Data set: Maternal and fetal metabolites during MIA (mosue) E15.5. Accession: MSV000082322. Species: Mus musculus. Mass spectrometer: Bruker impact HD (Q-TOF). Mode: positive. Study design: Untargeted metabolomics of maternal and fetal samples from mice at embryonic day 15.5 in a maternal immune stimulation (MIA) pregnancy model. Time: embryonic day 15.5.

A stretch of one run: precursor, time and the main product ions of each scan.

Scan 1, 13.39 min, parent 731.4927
moz <- c(124.9993, 146.9801, 184.0731, 185.0748, 439.2064, 495.2652, 686.4370, 687.4423, 688.4459, 689.4440, 727.9794, 728.5170, 729.5428, 731.4930)
ab <- c(81, 39, 1000, 41, 24, 23, 363, 635, 86, 35, 22, 60, 24, 158)

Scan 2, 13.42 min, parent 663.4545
moz <- c(327.0760, 383.1385, 384.1413, 439.1995, 440.2051, 495.2633, 496.2744, 551.3311, 552.3387, 607.3846, 608.3962, 661.3310, 661.4457, 663.4566)
ab <- c(142, 375, 129, 289, 103, 561, 259, 674, 220, 454, 133, 82, 63, 1000)

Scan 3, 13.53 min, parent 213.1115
moz <- c(84.0737, 128.0461, 130.0864, 131.0795, 132.0267, 153.1645, 154.1642, 170.1885, 181.0268, 195.1122, 213.1103)
ab <- c(64, 46, 1000, 62, 64, 42, 48, 40, 65, 27, 441)

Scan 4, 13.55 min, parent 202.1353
moz <- c(82.9429, 114.9592, 115.9712, 120.0577, 121.0571, 131.9945, 133.9787, 135.9949, 157.0350, 159.9695, 161.9675, 162.1168, 200.0906, 202.1342)
ab <- c(93, 82, 66, 541, 71, 93, 82, 153, 74, 63, 52, 164, 49, 1000)

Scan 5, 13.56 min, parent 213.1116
moz <- c(81.9742, 88.0415, 130.0853, 131.0909, 145.0461, 146.0838, 154.0599, 170.1858, 171.0510, 172.0867, 184.0476, 195.0885, 196.0769, 213.1098)
ab <- c(98, 114, 953, 397, 79, 66, 104, 230, 66, 69, 98, 66, 63, 1000)

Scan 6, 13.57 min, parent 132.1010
moz <- c(79.9955, 86.0931, 88.0042, 89.0440, 97.0093, 98.0063, 100.0087, 105.9940, 106.0134, 111.0206, 112.0159, 115.9651, 120.0253, 132.0988)
ab <- c(212, 548, 658, 226, 609, 425, 726, 219, 1000, 329, 548, 349, 233, 801)

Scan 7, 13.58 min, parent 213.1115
moz <- c(119.0585, 129.0433, 130.0858, 131.0909, 145.0936, 170.1888, 184.1725, 213.1132)
ab <- c(67, 52, 1000, 119, 35, 45, 92, 734)

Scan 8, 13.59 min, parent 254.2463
moz <- c(80.9466, 123.0386, 127.1474, 172.0636, 172.0994, 193.1957, 196.8661, 207.0950, 212.2296, 213.2389, 214.0942, 239.1100, 254.2495)
ab <- c(103, 85, 111, 85, 77, 81, 107, 128, 282, 94, 51, 60, 1000)

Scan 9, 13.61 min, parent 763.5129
moz <- c(101.0705, 102.0722, 125.0005, 167.9776, 176.9890, 184.0728, 185.0724, 196.8611, 627.5259, 737.4083, 759.5758, 760.5782, 761.5740, 763.5106)
ab <- c(1000, 55, 51, 78, 46, 753, 126, 53, 53, 58, 273, 364, 107, 175)

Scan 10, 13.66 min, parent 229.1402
moz <- c(112.0513, 119.9816, 137.9851, 145.0441, 145.9556, 149.0686, 158.9713, 186.1613, 186.9740, 188.9017, 189.1127, 211.1311, 213.1122, 229.1407)
ab <- c(37, 85, 48, 41, 82, 50, 39, 37, 48, 34, 117, 103, 71, 1000)

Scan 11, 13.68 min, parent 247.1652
moz <- c(80.9431, 106.0869, 124.0867, 162.0410, 165.1094, 178.9713, 181.9691, 185.9631, 189.0636, 199.9886, 201.0570)
ab <- c(70, 128, 1000, 93, 86, 54, 74, 117, 93, 66, 136)

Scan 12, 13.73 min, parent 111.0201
moz <- c(78.0040, 88.0049, 97.0104, 106.0147)
ab <- c(358, 1000, 865, 463)
